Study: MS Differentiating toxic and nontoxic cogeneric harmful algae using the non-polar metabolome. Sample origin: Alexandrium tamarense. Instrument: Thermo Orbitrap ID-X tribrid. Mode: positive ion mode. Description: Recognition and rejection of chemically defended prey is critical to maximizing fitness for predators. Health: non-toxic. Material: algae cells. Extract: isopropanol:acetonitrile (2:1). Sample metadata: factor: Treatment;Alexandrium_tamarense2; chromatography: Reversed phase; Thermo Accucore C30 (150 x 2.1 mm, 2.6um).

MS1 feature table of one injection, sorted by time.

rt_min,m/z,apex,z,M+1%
5.25,900.672,1.2e6,1,74
5.25,538.483,9.8e5,1,39
5.25,1081.790,6.9e5,1,69
5.26,636.556,3.8e6,1,42
5.26,537.535,3.7e6,1,34
5.26,562.483,3.7e6,1,41
5.26,1199.016,2.1e6,1,83
5.26,590.514,2.0e6,-,-
5.26,629.454,1.3e6,1,40
5.26,257.190,8.5e5,1,20
5.26,968.688,7.2e5,-,-
5.26,521.456,7.1e5,1,39
5.27,578.514,3.2e6,1,34
5.27,1010.708,3.1e6,1,63
5.27,335.258,1.8e6,1,25
5.27,313.274,1.7e6,1,21
5.27,951.690,1.5e6,-,-
5.27,864.635,1.0e6,1,69
5.27,290.220,8.9e5,-,-
5.27,681.468,8.2e5,1,51
5.27,652.532,6.3e5,1,37
5.28,799.605,1.6e6,1,53
5.28,874.677,1.3e6,1,49
5.28,1080.786,7.6e5,-,-
5.28,899.659,6.3e5,-,-
5.29,624.556,1.6e6,1,57
5.30,792.575,3.8e6,1,39
5.30,966.682,2.8e6,-,-
5.30,1500.028,1.1e6,1,100
5.30,952.693,5.9e5,-,-
5.30,604.530,5.5e5,1,57
5.31,908.530,4.5e6,-,-
5.31,659.572,3.5e6,1,43
5.31,912.539,2.3e6,1,39
5.31,1229.987,1.5e6,1,102
5.31,1522.011,1.4e6,1,97
5.31,532.439,1.3e6,1,27
5.31,617.514,8.9e5,1,39
5.31,704.630,7.9e5,1,51
5.31,926.687,7.3e5,1,72
5.31,1818.067,7.2e5,1,128
5.31,954.595,7.1e5,1,65
5.31,681.554,7.1e5,1,38
5.32,639.496,2.8e6,1,46
5.32,1010.658,2.3e6,1,73
5.32,931.520,2.2e6,1,75
5.32,1088.834,1.9e6,1,82
5.32,560.471,7.3e5,1,28
5.32,599.504,6.4e5,1,46
5.32,746.677,5.9e5,-,-
5.32,732.578,5.5e5,1,43
5.34,662.572,7.6e5,1,45
5.35,942.682,7.9e5,-,-
5.35,1253.987,7.3e5,1,79
5.36,591.518,9.1e5,-,-
5.36,1280.003,7.6e5,1,87
5.36,944.719,7.0e5,-,-
5.36,788.619,6.9e5,1,51
5.36,765.543,5.9e5,1,72
5.36,646.577,5.6e5,1,46
5.36,952.724,5.5e5,1,72
5.37,632.561,1.7e6,1,36
5.37,719.594,1.6e6,1,53
5.37,613.624,1.3e6,1,38
5.37,564.535,9.8e5,1,33
5.39,289.216,4.3e6,-,-
5.39,948.671,2.1e6,-,-
5.39,924.693,1.8e6,1,55
5.39,898.656,1.1e6,-,-
5.39,563.486,9.5e5,1,25
5.39,680.473,7.7e5,-,-
5.39,731.483,7.0e5,1,38
5.39,943.685,6.6e5,-,-
5.40,1299.047,4.8e6,1,85
5.40,735.661,1.7e6,1,47
5.40,918.682,1.5e6,1,77
5.40,685.552,1.1e6,1,68
5.40,728.619,5.4e5,1,46
5.41,968.697,2.3e6,-,-
5.41,385.274,1.4e6,-,-
5.41,702.547,8.0e5,1,66
5.41,293.226,6.0e5,-,-
5.42,924.525,2.7e6,-,-
5.42,679.470,1.6e6,1,14
5.42,848.640,7.4e5,-,-
5.42,928.533,1.7e6,1,48
5.42,962.708,1.7e6,1,83
5.42,860.661,1.6e6,1,57
5.42,1566.039,1.3e6,1,116
5.42,867.654,7.7e5,-,-
5.43,632.525,2.8e6,1,45
5.43,907.522,2.5e6,-,-
5.43,779.565,1.6e6,1,42
5.43,311.237,1.3e6,-,-
5.43,1012.637,1.1e6,1,102
5.43,924.671,7.4e5,-,-
5.43,866.687,5.5e5,-,-
5.44,782.593,2.0e6,1,54
5.44,992.697,1.9e6,1,61
5.44,944.697,1.1e6,1,87
